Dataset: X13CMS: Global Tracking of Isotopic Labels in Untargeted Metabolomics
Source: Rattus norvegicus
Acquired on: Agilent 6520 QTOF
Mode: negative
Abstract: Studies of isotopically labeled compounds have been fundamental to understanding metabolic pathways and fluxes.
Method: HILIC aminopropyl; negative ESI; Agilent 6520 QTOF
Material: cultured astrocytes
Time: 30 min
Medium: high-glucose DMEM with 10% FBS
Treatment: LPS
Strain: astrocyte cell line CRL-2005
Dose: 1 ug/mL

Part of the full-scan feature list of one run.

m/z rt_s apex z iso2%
114.028 415 4.2e4 - -
41.999 415 2.5e4 - -
241.084 416 2.5e4 - -
125.023 416 2.3e4 - -
517.090 418 2.0e4 - -
132.037 419 1.2e4 - -
539.135 423 1.2e4 - -
244.062 446 4.2e4 - -
146.965 446 1.6e4 - -
61.989 447 1.4e6 - -
242.050 447 9.6e5 1 -
129.055 453 5.3e5 - -
309.117 454 2.5e5 - -
157.122 454 2.6e4 - -
312.157 456 2.3e5 1 -
132.091 456 1.3e4 - -
249.061 456 1.2e4 - -
130.087 459 2.0e6 1 -
310.149 460 6.2e6 1 -
102.027 463 1.8e4 - -
143.034 471 3.6e5 - -
107.034 472 1.3e5 - -
87.009 472 6.2e4 - -
119.034 474 1.0e6 1 -
161.044 474 9.4e5 - -
95.013 474 2.6e4 - -
91.029 474 1.4e4 - -
89.025 477 1.9e6 - -
225.060 477 3.3e4 - -
179.055 477 8.8e6 1 -
359.117 477 1.7e6 1 -
101.024 477 3.4e5 - -
149.044 477 1.7e5 - -
113.024 478 4.4e5 - -
131.034 478 1.8e5 - -
299.096 478 6.6e4 - -
162.047 478 6.4e4 - -
121.039 478 1.1e4 - -
71.014 479 3.2e5 - -
513.150 480 1.4e5 1 10
90.028 480 6.8e4 - -
239.076 481 8.7e5 1 -
192.047 481 2.0e4 - -
381.098 482 4.7e4 - -
85.029 483 3.9e4 - -
115.039 484 6.1e4 - -
269.085 484 3.5e4 - -
83.016 484 1.4e4 - -
72.018 484 1.2e4 - -
295.101 485 3.2e4 - -
291.068 486 1.4e4 - -
321.078 487 2.7e4 - -
349.158 487 1.6e4 - -
163.049 488 1.3e4 - -
217.029 488 1.1e4 - -
144.037 489 2.6e4 - -
169.097 491 1.2e4 - -
261.057 494 2.8e4 - -
429.173 495 1.1e4 - -
323.105 496 1.4e4 - -
423.231 502 2.3e4 - -
489.173 504 1.3e5 1 -
201.036 504 1.2e4 - -
163.041 504 1.1e4 - -
487.172 507 1.4e6 1 -
243.169 508 2.0e4 - -
332.130 513 1.1e4 - -
283.161 515 2.0e4 - -
307.110 516 9.8e5 1 -
229.130 519 2.9e4 - -
212.089 520 2.2e4 - -
326.143 524 1.2e4 - -
163.017 528 1.4e4 - -
509.153 529 1.3e4 - -
498.285 532 1.8e4 - -
255.111 535 1.1e4 - -
333.089 539 2.5e5 1 7
289.100 541 1.4e4 - -
317.146 552 1.2e4 1 -
344.133 556 1.4e6 1 3
494.169 557 3.0e4 1 11
211.079 563 1.2e4 - -
366.114 566 2.1e4 - -
258.073 567 2.2e4 - -
246.073 569 4.4e4 1 6
372.060 574 1.9e4 - -
371.057 578 8.7e4 - -
258.980 590 7.8e4 1 101
80.917 591 7.7e4 - -
165.074 593 2.4e5 1 -
78.919 593 7.6e4 - -
147.044 593 4.1e4 - -
351.130 595 1.0e5 1 -
164.071 597 2.3e6 - -
260.057 597 2.4e4 - -
329.166 597 2.0e4 - -
350.152 597 1.5e4 - -
538.189 598 1.4e4 - -
376.143 600 1.7e4 1 -
303.130 613 2.9e4 1 -
297.135 625 2.2e4 - -
335.103 629 2.1e4 - -
296.133 630 1.5e5 - -
198.076 636 1.6e4 - -
255.131 642 2.5e4 - -
215.102 642 1.2e4 - -
105.037 643 1.1e4 - -
94.980 644 4.6e4 - -
139.984 650 1.8e4 - -
230.045 651 1.2e4 - -
116.071 653 1.8e6 1 1
212.059 656 2.9e4 - -
175.042 656 2.3e4 - -
287.102 657 2.1e4 - -
319.076 658 1.5e4 1 -
167.046 666 2.7e4 - -
207.068 667 2.6e4 - -
150.040 676 3.2e4 - -
374.116 676 2.2e4 - -
330.106 676 1.3e4 - -
244.032 676 1.2e4 - -
149.046 678 5.2e4 - -
279.081 678 1.1e4 - -
342.142 680 1.6e4 - -
328.105 681 1.7e5 - -
148.043 684 6.9e5 - -
329.109 688 2.5e4 - -
135.032 692 9.1e4 1 -
429.153 692 2.3e4 - -
204.084 694 5.5e4 - -
46.997 694 2.9e4 - -
407.169 697 1.6e4 1 -
299.073 697 1.1e4 - -
383.143 699 9.9e4 - -
256.234 699 1.5e4 - -
203.081 701 4.5e5 - -
356.131 703 3.9e4 1 -
384.146 704 2.0e4 - -
301.093 705 1.7e4 - -
334.148 711 7.5e4 1 -
465.218 718 1.9e4 1 -
285.098 720 1.7e4 - -
176.039 723 1.5e4 - -
74.025 734 1.3e4 - -
192.065 735 2.0e5 - -
193.064 736 2.9e4 - -
235.071 736 1.4e4 - -
372.127 737 4.7e4 - -
185.075 746 1.4e4 - -
155.001 749 4.6e4 - -
80.917 754 1.7e4 - -
78.919 754 1.6e4 - -
160.043 758 1.4e4 - -
158.081 761 1.3e4 - -
166.017 764 2.2e4 - -
152.001 774 1.7e4 - -
242.174 777 2.1e4 1 -
261.129 782 4.5e4 - -
436.162 782 1.6e4 - -
513.200 785 1.2e4 - -
112.985 787 1.9e4 - -
676.316 787 1.3e4 - -
545.247 788 1.2e4 1 -
283.111 790 7.9e4 - -
359.117 790 4.6e4 - -
283.262 790 4.0e4 - -
332.105 791 1.7e4 - -
310.124 792 1.3e5 1 -
130.062 794 3.6e5 - -
392.198 795 1.6e4 - -
131.064 797 2.2e4 - -
240.079 806 4.9e4 1 -
188.019 810 1.9e4 - -
239.076 810 5.3e5 - -
88.040 820 1.9e5 - -
690.311 824 2.8e4 1 37
217.029 825 1.3e5 - -
215.031 826 3.8e5 - -
559.243 826 1.7e4 1 37
299.103 827 1.5e4 - -
879.338 828 1.3e4 1 -
216.035 829 2.7e4 - -
294.116 830 1.5e4 1 -
168.035 832 2.7e4 1 -
617.201 832 1.3e4 - -
297.106 833 4.1e4 - -
166.037 835 8.2e4 - -
418.109 836 1.8e4 1 -
355.064 840 2.0e4 - -
357.062 841 1.3e4 - -
178.050 867 1.4e4 - -
114.055 873 1.3e5 - -
116.062 879 1.4e4 - -
92.928 886 3.7e4 - -
786.521 886 1.7e4 1 -
94.925 887 2.5e4 - -
152.022 887 1.1e4 - -
36.967 890 1.5e4 - -
760.505 890 1.2e4 1 13
34.970 891 3.0e4 - -
